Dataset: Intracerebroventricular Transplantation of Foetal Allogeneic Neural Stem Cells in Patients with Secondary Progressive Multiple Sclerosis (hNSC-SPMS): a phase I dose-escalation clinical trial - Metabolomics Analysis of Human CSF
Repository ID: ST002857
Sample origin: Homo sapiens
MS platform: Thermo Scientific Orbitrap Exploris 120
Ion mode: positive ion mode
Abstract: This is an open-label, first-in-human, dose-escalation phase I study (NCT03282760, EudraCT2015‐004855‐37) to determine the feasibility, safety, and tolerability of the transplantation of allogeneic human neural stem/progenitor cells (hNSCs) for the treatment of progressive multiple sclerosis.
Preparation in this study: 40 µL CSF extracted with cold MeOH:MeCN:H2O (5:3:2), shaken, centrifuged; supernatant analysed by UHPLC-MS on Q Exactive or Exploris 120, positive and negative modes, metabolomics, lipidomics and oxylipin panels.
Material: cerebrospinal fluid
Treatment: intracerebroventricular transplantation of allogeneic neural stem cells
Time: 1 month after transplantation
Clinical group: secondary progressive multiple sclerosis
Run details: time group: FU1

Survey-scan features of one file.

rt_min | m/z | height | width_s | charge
0.07 | 72.937 | 6.2e4 | 6 | -
0.07 | 285.894 | 1.5e5 | 7 | -
0.07 | 71.029 | 1.2e5 | 2 | -
0.07 | 101.060 | 9.1e4 | 33 | -
0.08 | 161.970 | 1.2e5 | 17 | -
0.08 | 87.506 | 1.1e5 | 6 | -
0.08 | 69.495 | 5.7e4 | 4 | -
0.08 | 119.029 | 1.8e5 | 4 | -
0.08 | 184.485 | 7.8e4 | 10 | -
0.08 | 224.989 | 6.5e4 | 14 | -
0.08 | 67.996 | 6.3e4 | 12 | -
0.08 | 227.201 | 6.0e4 | 7 | -
0.08 | 109.524 | 6.0e4 | 5 | -
0.08 | 83.086 | 7.4e4 | 4 | -
0.08 | 126.987 | 7.2e4 | 4 | -
0.08 | 295.871 | 7.1e4 | 5 | -
0.08 | 112.520 | 6.8e4 | 5 | -
0.08 | 235.960 | 6.8e4 | 6 | -
0.08 | 201.973 | 5.9e4 | 4 | -
0.09 | 184.986 | 6.5e5 | 2 | -
0.09 | 101.012 | 1.0e5 | 2 | -
0.09 | 89.002 | 6.4e4 | 6 | -
0.09 | 115.017 | 5.4e4 | 10 | -
0.09 | 186.076 | 5.4e4 | 14 | -
0.10 | 143.959 | 1.5e5 | 5 | -
0.10 | 156.991 | 1.2e5 | 14 | -
0.10 | 99.515 | 7.9e4 | 2 | -
0.10 | 143.997 | 5.3e4 | 15 | -
0.11 | 288.893 | 5.5e4 | 7 | -
0.11 | 184.986 | 5.5e5 | 1 | -
0.11 | 100.014 | 2.4e5 | 11 | -
0.12 | 68.993 | 7.6e5 | 10 | -
0.12 | 90.507 | 6.9e5 | 1 | -
0.12 | 102.509 | 5.1e4 | 11 | -
0.12 | 201.973 | 5.2e4 | 10 | -
0.12 | 296.538 | 5.2e4 | 6 | -
0.13 | 447.100 | 6.2e4 | 7 | -
0.13 | 90.507 | 5.3e5 | 3 | -
0.13 | 181.996 | 5.3e4 | 3 | -
0.14 | 99.515 | 1.2e5 | 1 | -
0.14 | 137.060 | 5.8e4 | 32 | -
0.14 | 187.133 | 5.1e4 | 27 | -
0.15 | 143.959 | 1.1e5 | 3 | -
0.15 | 165.983 | 1.0e5 | 11 | -
0.15 | 595.156 | 6.4e4 | 27 | -
0.15 | 112.520 | 6.0e4 | 3 | -
0.16 | 102.128 | 2.4e5 | 32 | -
0.17 | 125.096 | 5.5e4 | 24 | -
0.17 | 158.003 | 4.5e5 | 4 | -
0.18 | 119.029 | 1.6e5 | 7 | -
0.18 | 112.520 | 5.6e4 | 2 | -
0.19 | 99.514 | 9.9e4 | 4 | -
0.20 | 90.507 | 4.1e5 | 1 | -
0.20 | 582.208 | 9.9e4 | 32 | -
0.21 | 143.959 | 1.0e5 | 8 | -
0.21 | 87.506 | 7.7e4 | 3 | -
0.21 | 249.593 | 6.1e4 | 5 | -
0.22 | 113.030 | 8.2e4 | 7 | -
0.23 | 184.986 | 4.1e5 | 8 | -
0.23 | 110.060 | 5.1e4 | 12 | -
0.24 | 90.507 | 4.7e5 | 3 | -
0.26 | 243.196 | 6.8e4 | 36 | -
0.26 | 282.910 | 1.5e5 | 26 | -
0.26 | 508.189 | 8.2e4 | 29 | 1
0.26 | 158.003 | 4.3e5 | 22 | -
0.27 | 87.506 | 6.5e4 | 3 | -
0.27 | 98.016 | 1.0e5 | 2 | -
0.28 | 241.884 | 1.1e5 | 27 | -
0.28 | 110.542 | 5.1e4 | 4 | -
0.28 | 83.086 | 5.1e4 | 23 | -
0.29 | 101.012 | 7.9e4 | 5 | -
0.29 | 119.086 | 5.0e5 | 27 | -
0.29 | 98.016 | 9.4e4 | 2 | -
0.31 | 656.227 | 6.0e4 | 31 | -
0.31 | 476.322 | 1.6e5 | 33 | -
0.32 | 78.500 | 6.4e4 | 5 | -
0.33 | 112.520 | 6.1e4 | 2 | -
0.33 | 113.029 | 5.8e4 | 2 | -
0.33 | 143.959 | 9.3e4 | 2 | -
0.34 | 171.102 | 6.5e4 | 12 | -
0.34 | 87.505 | 6.0e4 | 6 | -
0.36 | 99.515 | 8.4e4 | 3 | -
0.36 | 185.081 | 6.8e4 | 31 | -
0.36 | 98.016 | 9.8e4 | 5 | -
0.37 | 448.291 | 3.8e5 | 33 | -
0.37 | 119.029 | 1.3e5 | 9 | -
0.37 | 113.029 | 6.1e4 | 2 | -
0.39 | 90.507 | 3.5e5 | 3 | -
0.40 | 184.986 | 3.7e5 | 14 | -
0.40 | 98.016 | 9.9e4 | 2 | -
0.40 | 449.294 | 9.8e4 | 31 | -
0.40 | 78.500 | 5.9e4 | 2 | -
0.41 | 75.100 | 7.3e4 | 24 | -
0.42 | 300.055 | 5.5e4 | 8 | -
0.42 | 130.905 | 5.4e4 | 28 | -
0.42 | 143.959 | 7.7e4 | 4 | -
0.44 | 119.029 | 1.4e5 | 4 | -
0.44 | 90.507 | 4.3e5 | 3 | -
0.44 | 103.509 | 5.8e4 | 2 | -
0.45 | 88.076 | 5.9e4 | 30 | -
